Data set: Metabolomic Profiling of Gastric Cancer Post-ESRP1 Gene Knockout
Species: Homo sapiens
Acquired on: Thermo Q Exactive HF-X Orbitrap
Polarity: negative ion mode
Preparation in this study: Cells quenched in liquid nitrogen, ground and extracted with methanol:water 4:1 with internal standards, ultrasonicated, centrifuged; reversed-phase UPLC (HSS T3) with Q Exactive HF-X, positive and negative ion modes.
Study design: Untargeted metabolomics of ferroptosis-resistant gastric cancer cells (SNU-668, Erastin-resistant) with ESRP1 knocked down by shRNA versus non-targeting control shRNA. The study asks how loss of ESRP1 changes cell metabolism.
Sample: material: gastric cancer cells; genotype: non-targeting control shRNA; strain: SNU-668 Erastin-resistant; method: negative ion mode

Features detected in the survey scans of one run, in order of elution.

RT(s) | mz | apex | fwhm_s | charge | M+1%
396 | 165.9390 | 4.8e5 | 11 | - | -
396 | 360.7042 | 4.6e5 | 12 | - | -
396 | 487.6659 | 4.2e5 | 12 | - | -
396 | 452.7319 | 3.1e5 | 5 | - | -
396 | 398.7680 | 3.0e5 | 12 | - | -
396 | 561.5981 | 3.0e5 | 8 | - | -
396 | 136.8765 | 7.9e5 | 8 | - | -
396 | 380.7969 | 4.5e5 | 6 | - | -
396 | 470.7030 | 3.4e5 | 10 | - | -
396 | 201.9055 | 2.9e5 | 7 | - | -
396 | 305.8483 | 2.8e5 | 6 | - | -
397 | 267.8118 | 3.6e5 | 4 | - | -
397 | 324.8354 | 3.5e5 | 5 | - | -
397 | 134.0462 | 3.7e5 | 76 | - | -
397 | 805.5266 | 3.4e5 | 9 | - | -
398 | 747.5648 | 2.1e6 | 7 | 1 | 43
398 | 473.2817 | 1.5e6 | 10 | 1 | 38
398 | 739.5345 | 1.5e6 | 6 | - | -
398 | 446.1016 | 1.4e6 | 2 | 1 | 18
398 | 444.1050 | 1.2e6 | 3 | 1 | 21
398 | 402.1629 | 6.7e5 | 2 | - | -
398 | 795.5337 | 6.1e5 | 7 | - | -
398 | 158.9665 | 4.8e5 | 3 | - | -
398 | 744.5520 | 4.5e5 | 5 | 1 | 49
398 | 822.5128 | 2.8e5 | 5 | - | -
398 | 479.2228 | 2.8e5 | 2 | - | -
398 | 802.5597 | 1.8e6 | 7 | - | -
398 | 742.5382 | 1.1e6 | 8 | - | -
398 | 134.8964 | 8.4e5 | 4 | - | -
398 | 853.4913 | 2.7e5 | 7 | - | -
399 | 129.9747 | 3.7e6 | 6 | - | -
399 | 374.2210 | 2.4e6 | 10 | 1 | 21
399 | 765.5586 | 6.0e5 | 6 | - | -
399 | 737.5361 | 3.8e6 | 7 | 1 | 42
399 | 792.5306 | 3.1e6 | 9 | - | -
399 | 687.5436 | 1.5e6 | 7 | 1 | 48
399 | 795.4937 | 4.9e5 | 6 | - | -
399 | 158.9666 | 4.0e5 | 5 | - | -
399 | 402.2433 | 3.7e5 | 7 | - | -
399 | 797.4929 | 2.8e5 | 6 | - | -
399 | 885.5480 | 2.7e5 | 20 | - | -
400 | 850.4882 | 5.0e5 | 7 | 1 | 82
400 | 261.1372 | 3.9e5 | 13 | - | -
400 | 803.5626 | 1.1e6 | 6 | - | -
400 | 877.5071 | 4.1e5 | 8 | - | -
400 | 498.2269 | 3.1e5 | 9 | - | -
401 | 793.5340 | 2.0e6 | 11 | 1 | 68
401 | 740.5363 | 5.8e5 | 6 | - | -
401 | 192.0659 | 5.2e5 | 5 | - | -
401 | 819.5498 | 1.5e6 | 12 | 1 | 64
401 | 764.5550 | 1.2e6 | 7 | - | -
401 | 777.5466 | 6.5e5 | 8 | 1 | 31
401 | 743.5418 | 4.5e5 | 7 | - | -
401 | 852.4888 | 4.4e5 | 8 | - | -
401 | 824.4737 | 3.7e5 | 4 | - | -
401 | 119.9065 | 3.4e5 | 21 | - | -
402 | 766.5149 | 2.5e6 | 9 | 1 | 49
402 | 209.0942 | 5.5e5 | 36 | - | -
402 | 197.7973 | 3.9e5 | 3 | - | -
402 | 487.3048 | 1.7e6 | 9 | 1 | 27
402 | 818.5464 | 1.5e6 | 10 | - | -
402 | 146.9583 | 5.6e5 | 10 | - | -
402 | 129.0183 | 3.6e5 | 35 | - | -
402 | 146.9595 | 3.2e5 | 5 | - | -
403 | 514.3234 | 1.5e6 | 9 | 1 | 37
403 | 776.5437 | 1.4e6 | 8 | - | -
403 | 146.9311 | 1.0e6 | 31 | - | -
403 | 828.5752 | 8.0e5 | 8 | 1 | 59
403 | 126.0298 | 6.2e5 | 33 | - | -
403 | 165.0184 | 6.2e5 | 30 | - | -
403 | 158.9666 | 5.1e5 | 4 | - | -
403 | 236.0924 | 3.5e5 | 4 | - | -
403 | 846.5679 | 3.0e5 | 11 | - | -
403 | 167.8358 | 6.1e5 | 3 | - | -
403 | 199.0186 | 4.8e5 | 14 | - | -
403 | 190.0536 | 4.4e5 | 13 | - | -
403 | 202.1079 | 3.7e5 | 6 | - | -
403 | 826.4710 | 3.3e5 | 5 | - | -
403 | 185.0811 | 3.0e5 | 5 | - | -
403 | 217.1076 | 2.7e5 | 8 | - | -
404 | 132.8668 | 3.2e6 | 34 | - | -
404 | 401.2398 | 1.3e6 | 13 | - | -
404 | 80.9600 | 6.4e5 | 32 | - | -
404 | 195.7577 | 5.5e5 | 18 | - | -
404 | 716.5225 | 5.3e5 | 10 | - | -
404 | 171.0654 | 3.4e5 | 26 | - | -
404 | 845.5650 | 5.5e5 | 9 | - | -
404 | 611.3104 | 5.1e5 | 11 | 1 | 44
404 | 740.4986 | 3.3e5 | 11 | - | -
404 | 137.0234 | 3.3e5 | 13 | - | -
404 | 878.5065 | 3.3e5 | 11 | - | -
404 | 173.9254 | 3.3e5 | 9 | - | -
404 | 182.9878 | 5.8e5 | 28 | - | -
404 | 769.5158 | 4.4e5 | 8 | - | -
404 | 83.9741 | 3.1e5 | 7 | - | -
404 | 217.9006 | 3.1e5 | 6 | - | -
404 | 876.5031 | 3.0e5 | 9 | - | -
404 | 411.3046 | 2.8e5 | 11 | - | -
405 | 80.9877 | 4.8e5 | 4 | - | -
405 | 221.0814 | 2.2e6 | 14 | 1 | 14
